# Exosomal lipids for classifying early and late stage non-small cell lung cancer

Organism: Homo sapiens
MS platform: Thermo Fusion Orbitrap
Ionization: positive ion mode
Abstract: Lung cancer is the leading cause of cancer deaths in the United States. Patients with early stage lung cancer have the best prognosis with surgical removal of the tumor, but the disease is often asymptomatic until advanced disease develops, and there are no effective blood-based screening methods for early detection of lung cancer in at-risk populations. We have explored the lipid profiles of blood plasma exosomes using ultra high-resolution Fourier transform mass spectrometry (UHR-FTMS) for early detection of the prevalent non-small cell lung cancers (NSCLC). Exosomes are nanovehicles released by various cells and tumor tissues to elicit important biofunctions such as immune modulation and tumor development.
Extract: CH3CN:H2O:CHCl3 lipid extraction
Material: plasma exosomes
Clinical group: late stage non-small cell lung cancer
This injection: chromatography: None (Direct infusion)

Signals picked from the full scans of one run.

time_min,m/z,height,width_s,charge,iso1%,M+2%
0.70,202.078,5.0e5,23,-,-,-
1.00,766.531,2.1e5,232,1,48,-
1.00,480.335,4.4e4,65,-,-,-
1.09,353.136,4.2e6,27,1,20,-
1.09,665.272,1.8e6,22,1,42,8
1.09,279.093,9.8e5,97,1,16,-
1.09,182.190,8.4e5,27,1,9,-
1.09,683.283,8.0e5,27,1,36,7
1.09,402.227,6.0e5,22,1,22,-
1.09,355.105,4.9e5,22,-,-,-
1.09,660.317,4.8e5,22,1,41,-
1.09,386.186,4.6e5,22,-,-,-
1.09,348.181,4.2e5,22,-,-,-
1.09,371.146,4.1e5,27,1,16,-
1.09,214.253,3.5e5,27,-,-,-
1.09,634.453,3.4e5,232,-,-,-
1.09,678.479,3.3e5,232,1,33,-
1.09,590.426,3.2e5,232,1,33,-
1.09,388.183,3.1e5,22,-,-,-
1.09,722.505,2.8e5,232,1,42,-
1.09,357.102,2.7e5,22,-,-,-
1.09,301.198,2.7e5,22,-,-,-
1.09,391.284,2.6e5,38,1,27,-
1.09,546.400,2.6e5,232,-,-,-
1.09,678.327,2.5e5,22,1,41,-
1.09,384.217,2.1e5,22,-,-,-
1.09,371.316,2.1e5,33,1,22,-
1.09,609.246,2.1e5,27,1,38,-
1.09,233.190,2.0e5,22,-,-,-
1.09,457.219,1.9e5,27,-,-,-
1.09,419.316,1.8e5,60,1,29,-
1.09,502.374,1.7e5,232,1,28,-
1.09,413.266,1.6e5,38,1,41,-
1.09,681.267,1.6e5,27,-,-,-
1.09,995.419,1.5e5,27,1,66,-
1.09,714.364,1.4e5,27,1,59,-
1.09,331.154,1.4e5,22,-,-,-
1.09,369.131,1.4e5,27,-,-,-
1.09,393.298,1.3e5,27,-,-,-
1.09,528.499,1.2e5,22,-,-,-
1.09,242.284,1.2e5,27,-,-,-
1.09,458.348,1.2e5,232,-,-,-
1.09,441.298,1.2e5,38,-,-,-
1.09,533.454,1.1e5,22,-,-,-
1.09,1054.297,1.1e5,22,-,-,-
1.09,906.260,1.1e5,33,-,-,-
1.09,738.455,1.0e5,22,-,-,-
1.09,980.278,1.0e5,22,1,67,-
1.09,418.222,9.9e4,22,-,-,-
1.09,369.110,9.4e4,22,-,-,-
1.09,198.185,9.4e4,226,-,-,-
1.09,832.241,9.2e4,71,1,48,-
1.09,485.204,9.1e4,22,-,-,-
1.09,402.181,9.1e4,22,-,-,-
1.09,359.371,8.9e4,226,-,-,-
1.09,990.464,8.8e4,27,-,-,-
1.09,427.378,8.7e4,33,-,-,-
1.09,977.409,8.7e4,22,-,-,-
1.09,449.360,8.4e4,22,-,-,-
1.09,608.380,8.3e4,22,-,-,-
1.09,444.405,8.3e4,49,-,-,-
1.09,667.241,8.2e4,27,-,-,-
1.09,575.238,8.1e4,22,-,-,-
1.09,514.483,7.8e4,22,-,-,-
1.09,501.332,7.4e4,27,-,-,-
1.09,1015.582,7.3e4,27,-,-,-
1.09,593.335,7.2e4,22,-,-,-
1.09,732.374,6.8e4,22,-,-,-
1.09,640.457,6.6e4,33,-,-,-
1.09,389.113,6.5e4,27,-,-,-
1.09,699.278,6.4e4,22,-,-,-
1.09,511.472,6.4e4,22,-,-,-
1.09,327.078,6.2e4,49,-,-,-
1.09,972.453,6.0e4,27,-,-,-
1.09,698.255,5.1e4,49,-,-,-
1.09,414.321,4.9e4,71,-,-,-
1.09,458.322,4.9e4,60,-,-,-
1.09,433.331,4.7e4,113,-,-,-
1.09,436.309,4.6e4,33,-,-,-
1.09,812.609,4.6e4,65,-,-,-
1.09,310.201,4.2e4,102,-,-,-
1.09,455.313,3.9e4,65,-,-,-
1.09,400.254,3.6e4,27,-,-,-
1.09,577.744,3.5e4,65,-,-,-
1.18,338.342,5.7e6,44,-,-,-
1.18,874.786,4.3e5,33,-,-,-
1.18,902.817,1.3e5,38,-,-,-
1.18,199.169,9.6e4,226,-,-,-
1.18,904.833,4.9e4,92,-,-,-
1.18,762.592,4.7e4,102,-,-,-
1.18,240.152,3.7e4,70,-,-,-
1.18,582.416,3.6e4,54,-,-,-
1.27,647.459,1.2e6,157,1,42,10
1.27,522.597,5.8e4,140,-,-,-
1.27,185.117,4.1e4,59,-,-,-
1.36,354.337,1.7e5,22,-,-,-
1.36,785.588,1.4e5,232,-,-,-
1.36,741.708,9.1e4,232,1,50,-
1.36,301.141,5.2e4,162,-,-,-
1.36,352.321,4.4e4,38,-,-,-
1.36,756.554,4.3e4,43,-,-,-
1.36,678.463,3.4e4,38,-,-,-
1.45,685.415,1.1e5,135,-,-,-
1.45,215.125,1.0e5,226,-,-,-
1.45,424.282,9.2e4,215,-,-,-
1.45,698.662,8.3e4,210,-,-,-
1.45,621.111,4.7e4,48,-,-,-
1.45,423.275,4.4e4,140,-,-,-
1.45,831.805,4.3e4,22,-,-,-
1.45,211.169,3.8e4,70,-,-,-
1.45,341.361,3.6e4,70,-,-,-
1.45,636.417,3.2e4,32,-,-,-
1.54,669.441,6.6e4,135,-,-,-
1.54,372.347,5.1e4,151,-,-,-
1.54,694.495,4.5e4,38,-,-,-
1.72,193.143,3.7e5,226,-,-,-
1.72,631.449,3.8e4,75,-,-,-
1.72,217.180,3.2e4,32,-,-,-
1.81,548.504,4.1e5,119,1,42,-
1.81,553.459,1.4e5,108,1,49,-
1.81,794.606,4.1e4,48,-,-,-
1.81,853.726,3.2e4,32,-,-,-
1.81,380.277,3.2e4,43,-,-,-
1.90,1214.337,4.6e4,48,-,-,-
1.90,835.757,3.9e4,54,-,-,-
1.90,690.427,3.8e4,48,-,-,-
1.90,636.121,3.7e4,38,-,-,-
1.90,696.577,3.6e4,97,-,-,-
1.90,334.235,3.6e4,70,-,-,-
1.99,616.773,4.7e4,108,-,-,-
1.99,673.589,4.6e4,59,-,-,-
1.99,568.406,4.5e4,70,-,-,-
2.08,809.589,6.3e4,156,-,-,-
2.08,498.901,5.7e4,156,-,-,-
2.08,542.354,3.9e4,32,-,-,-
2.08,406.293,3.5e4,102,-,-,-
2.08,586.380,3.4e4,43,-,-,-
2.08,503.325,3.4e4,38,-,-,-
2.17,1017.968,7.5e4,221,-,-,-
2.17,312.290,3.8e4,38,-,-,-
2.17,897.774,3.2e4,54,-,-,-
2.25,745.643,1.3e5,226,-,-,-
2.25,631.114,5.3e4,70,-,-,-
2.25,379.282,3.9e4,54,-,-,-
2.34,354.337,2.7e5,32,-,-,-
2.34,646.401,6.5e4,135,-,-,-
2.34,524.371,5.3e4,140,-,-,-
2.34,634.876,5.1e4,140,-,-,-
2.34,540.330,5.1e4,48,-,-,-
2.34,645.790,4.9e4,70,-,-,-
2.34,740.464,4.4e4,86,-,-,-
2.34,649.384,4.3e4,65,-,-,-
2.34,239.162,4.2e4,129,-,-,-
2.34,546.385,4.0e4,75,-,-,-
2.34,302.305,3.9e4,97,-,-,-
2.34,217.180,3.7e4,32,-,-,-
2.34,270.243,3.3e4,54,-,-,-
2.43,496.304,5.2e4,65,-,-,-
2.43,217.106,5.2e4,75,-,-,-
2.43,296.258,4.3e4,108,-,-,-
2.43,814.688,4.0e4,81,-,-,-
2.43,294.241,3.8e4,81,-,-,-
2.43,314.342,3.5e4,65,-,-,-
2.43,789.620,3.2e4,70,-,-,-
2.52,602.098,4.2e4,32,-,-,-
2.61,1214.318,5.8e4,70,-,-,-
2.61,612.181,4.9e4,81,-,-,-
2.61,652.499,4.3e4,38,-,-,-
2.70,811.669,4.3e4,119,-,-,-
2.70,358.332,4.0e4,43,-,-,-
2.70,907.773,3.8e4,92,-,-,-
2.79,756.554,4.6e4,54,-,-,-
2.79,357.236,4.5e4,48,-,-,-
2.88,352.246,6.1e4,183,-,-,-
2.88,686.200,5.2e4,140,-,-,-
2.88,696.607,5.0e4,124,-,-,-
2.88,1070.755,4.0e4,59,-,-,-
2.97,697.658,1.7e5,226,-,-,-
2.97,1018.971,5.9e4,178,-,-,-
2.97,444.317,4.9e4,70,-,-,-
2.97,578.375,4.6e4,59,-,-,-
2.97,377.266,4.3e4,102,-,-,-
2.97,698.255,3.5e4,54,-,-,-
3.06,362.330,8.2e4,215,-,-,-
3.06,746.646,6.6e4,162,-,-,-
3.06,1023.773,5.9e4,194,-,-,-
3.06,905.757,4.8e4,156,-,-,-
3.06,280.263,3.7e4,86,-,-,-
3.15,217.107,7.1e4,86,-,-,-
3.15,432.238,4.6e4,156,-,-,-
3.15,610.540,3.8e4,43,-,-,-
3.15,290.296,3.8e4,81,-,-,-
3.15,373.080,3.7e4,43,-,-,-
3.24,610.184,1.6e5,232,-,-,-
3.33,356.069,9.4e4,167,-,-,-
3.33,210.170,8.8e4,221,-,-,-
3.33,376.298,8.4e4,205,-,-,-
3.33,788.616,7.7e4,221,-,-,-
3.33,624.236,6.6e4,194,-,-,-
3.33,793.628,5.2e4,145,-,-,-
